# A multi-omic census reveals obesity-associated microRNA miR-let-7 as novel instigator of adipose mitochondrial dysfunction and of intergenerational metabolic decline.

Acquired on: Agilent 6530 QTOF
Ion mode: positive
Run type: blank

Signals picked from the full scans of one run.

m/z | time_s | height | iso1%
722.501 | 537 | 1.2e3 | -
242.923 | 537 | 9.2e2 | -
385.272 | 537 | 8.1e2 | -
239.153 | 537 | 8.1e2 | -
457.341 | 537 | 3.2e3 | 32
364.343 | 537 | 2.2e3 | -
347.317 | 537 | 1.1e3 | -
501.170 | 537 | 1.0e3 | -
456.301 | 537 | 7.3e2 | -
417.301 | 537 | 2.2e3 | -
104.108 | 537 | 1.3e3 | -
298.350 | 537 | 9.3e2 | -
328.388 | 537 | 8.6e2 | -
873.618 | 537 | 8.2e2 | -
200.237 | 537 | 8.1e2 | -
104.038 | 537 | 7.7e2 | -
64.103 | 537 | 7.4e2 | -
159.024 | 538 | 1.2e3 | -
328.380 | 538 | 8.7e2 | -
171.070 | 538 | 7.8e2 | -
448.346 | 538 | 1.2e3 | -
406.301 | 538 | 1.1e3 | -
135.002 | 538 | 8.9e2 | -
941.701 | 538 | 8.8e2 | 60
899.436 | 538 | 8.3e2 | -
332.328 | 538 | 7.6e2 | -
122.094 | 539 | 2.2e3 | -
273.167 | 539 | 1.1e3 | -
136.056 | 539 | 1.1e3 | -
124.087 | 539 | 1.0e3 | -
149.122 | 539 | 8.5e2 | -
102.208 | 539 | 7.5e2 | -
100.157 | 540 | 2.2e3 | -
663.454 | 540 | 9.8e2 | 58
102.081 | 540 | 8.4e2 | -
426.311 | 541 | 1.3e3 | -
304.300 | 541 | 1.1e3 | -
261.132 | 541 | 1.5e3 | -
182.190 | 541 | 1.8e3 | -
128.150 | 541 | 1.1e3 | -
341.362 | 541 | 8.9e2 | -
894.483 | 541 | 8.7e2 | -
418.299 | 542 | 8.7e2 | -
466.533 | 542 | 7.7e2 | -
167.034 | 542 | 7.6e2 | -
135.006 | 542 | 7.5e2 | -
663.445 | 542 | 8.8e2 | -
838.831 | 542 | 8.8e2 | -
271.155 | 542 | 8.4e2 | -
716.121 | 542 | 8.0e2 | -
145.079 | 543 | 3.0e3 | -
342.370 | 543 | 1.6e3 | -
186.982 | 543 | 1.2e3 | -
194.153 | 543 | 7.8e2 | -
217.105 | 543 | 2.1e3 | -
407.205 | 543 | 8.3e2 | -
998.704 | 543 | 7.3e2 | -
383.206 | 543 | 9.3e2 | -
329.195 | 543 | 8.8e2 | -
195.125 | 544 | 1.1e3 | -
598.626 | 544 | 8.6e2 | -
114.070 | 544 | 1.4e3 | -
327.196 | 544 | 1.2e3 | -
178.121 | 544 | 1.1e3 | -
456.310 | 544 | 9.4e2 | -
141.959 | 544 | 7.3e2 | -
251.048 | 545 | 1.7e3 | -
471.275 | 545 | 8.9e2 | -
458.279 | 545 | 1.6e3 | -
406.297 | 545 | 9.2e2 | -
239.150 | 546 | 9.7e2 | -
149.125 | 546 | 9.5e2 | -
284.332 | 546 | 8.2e2 | -
426.320 | 546 | 1.2e3 | -
195.123 | 546 | 1.1e3 | -
147.112 | 546 | 7.7e2 | -
481.241 | 546 | 7.4e2 | -
158.156 | 547 | 1.1e3 | -
294.181 | 547 | 1.1e3 | -
448.351 | 547 | 8.5e2 | -
59.061 | 547 | 1.6e3 | -
178.121 | 547 | 9.8e2 | -
398.234 | 547 | 9.4e2 | -
894.497 | 547 | 8.3e2 | -
810.553 | 547 | 8.0e2 | -
447.343 | 548 | 2.4e3 | -
276.165 | 548 | 1.3e3 | -
456.308 | 548 | 1.0e3 | -
694.145 | 548 | 1.6e3 | 41
435.335 | 548 | 1.4e3 | -
261.133 | 548 | 1.3e3 | -
331.209 | 548 | 1.1e3 | -
716.122 | 549 | 1.3e3 | -
328.379 | 549 | 9.9e2 | -
136.058 | 549 | 9.0e2 | -
838.836 | 549 | 8.5e2 | -
959.966 | 549 | 2.8e3 | 19
894.488 | 549 | 7.9e2 | -
263.078 | 549 | 2.3e3 | -
159.025 | 549 | 2.0e3 | -
873.618 | 549 | 8.5e2 | -
144.035 | 549 | 8.3e2 | -
459.282 | 549 | 7.8e2 | -
383.208 | 549 | 7.5e2 | -
634.449 | 550 | 7.6e2 | -
422.325 | 550 | 2.0e3 | -
104.107 | 550 | 1.2e3 | -
678.475 | 550 | 1.1e3 | -
560.370 | 550 | 7.8e2 | -
273.168 | 551 | 1.1e3 | -
766.531 | 551 | 9.0e2 | 63
446.884 | 551 | 8.9e2 | -
455.310 | 551 | 2.6e3 | -
294.941 | 551 | 1.3e3 | -
722.505 | 551 | 1.2e3 | 47
274.273 | 551 | 8.9e2 | -
565.330 | 551 | 8.4e2 | -
694.142 | 551 | 8.0e2 | -
663.455 | 551 | 8.0e2 | -
64.104 | 551 | 8.0e2 | -
261.130 | 552 | 1.7e3 | -
195.124 | 552 | 1.1e3 | -
261.133 | 552 | 1.4e3 | -
257.303 | 552 | 1.3e3 | -
331.214 | 552 | 8.1e2 | -
227.125 | 552 | 2.6e3 | -
417.299 | 553 | 2.6e3 | -
448.346 | 553 | 1.0e3 | -
102.082 | 553 | 7.8e2 | -
509.284 | 553 | 7.8e2 | -
122.093 | 553 | 2.2e3 | -
458.283 | 553 | 1.6e3 | -
766.528 | 553 | 1.0e3 | -
471.278 | 554 | 7.4e2 | -
941.712 | 554 | 9.0e2 | 64
182.191 | 554 | 1.4e3 | -
418.298 | 554 | 8.9e2 | -
810.562 | 554 | 8.5e2 | -
407.211 | 554 | 8.1e2 | -
145.077 | 555 | 2.7e3 | -
447.346 | 555 | 2.2e3 | -
894.477 | 555 | 8.1e2 | -
274.276 | 555 | 7.9e2 | -
434.198 | 555 | 7.7e2 | -
103.131 | 555 | 1.7e3 | -
459.274 | 555 | 9.0e2 | -
171.070 | 555 | 7.3e2 | -
64.104 | 555 | 9.1e2 | -
274.272 | 555 | 8.1e2 | -
430.914 | 556 | 2.6e3 | -
304.299 | 556 | 8.9e2 | -
273.166 | 556 | 8.8e2 | -
332.328 | 556 | 7.6e2 | -
362.927 | 556 | 2.0e3 | -
422.325 | 556 | 1.8e3 | -
294.939 | 556 | 1.7e3 | -
114.070 | 556 | 1.6e3 | -
426.313 | 556 | 1.2e3 | -
271.152 | 556 | 8.6e2 | -
838.838 | 557 | 9.2e2 | -
566.887 | 557 | 1.5e3 | -
702.863 | 557 | 1.2e3 | -
378.900 | 557 | 7.4e2 | -
145.080 | 557 | 2.7e3 | -
770.849 | 557 | 8.4e2 | -
331.204 | 557 | 8.0e2 | -
309.137 | 557 | 7.6e2 | -
294.180 | 558 | 1.1e3 | -
195.122 | 558 | 9.0e2 | -
90.935 | 558 | 8.8e2 | -
998.702 | 558 | 7.9e2 | -
565.327 | 558 | 7.5e2 | -
406.299 | 558 | 7.5e2 | -
343.374 | 558 | 7.3e2 | -
923.020 | 558 | 1.6e3 | -
257.303 | 558 | 1.4e3 | -
158.153 | 558 | 1.3e3 | -
426.309 | 558 | 1.0e3 | -
418.307 | 558 | 9.0e2 | -
261.130 | 558 | 1.3e3 | -
944.993 | 558 | 1.1e3 | -
298.347 | 558 | 1.0e3 | -
186.979 | 558 | 9.6e2 | -
227.125 | 559 | 2.3e3 | -
456.311 | 559 | 8.5e2 | -
514.873 | 559 | 8.1e2 | 36
446.891 | 559 | 7.8e2 | -
941.708 | 559 | 7.6e2 | -
678.469 | 560 | 7.5e2 | -
501.165 | 560 | 1.5e3 | -
448.348 | 560 | 9.3e2 | -
64.082 | 560 | 1.6e3 | -
770.844 | 560 | 9.6e2 | -
149.123 | 561 | 7.8e2 | -
352.339 | 561 | 1.9e3 | 31
158.155 | 561 | 8.8e2 | -
327.191 | 561 | 8.4e2 | -
582.863 | 561 | 7.7e2 | -
998.692 | 561 | 9.1e2 | -
107.967 | 561 | 9.1e2 | -
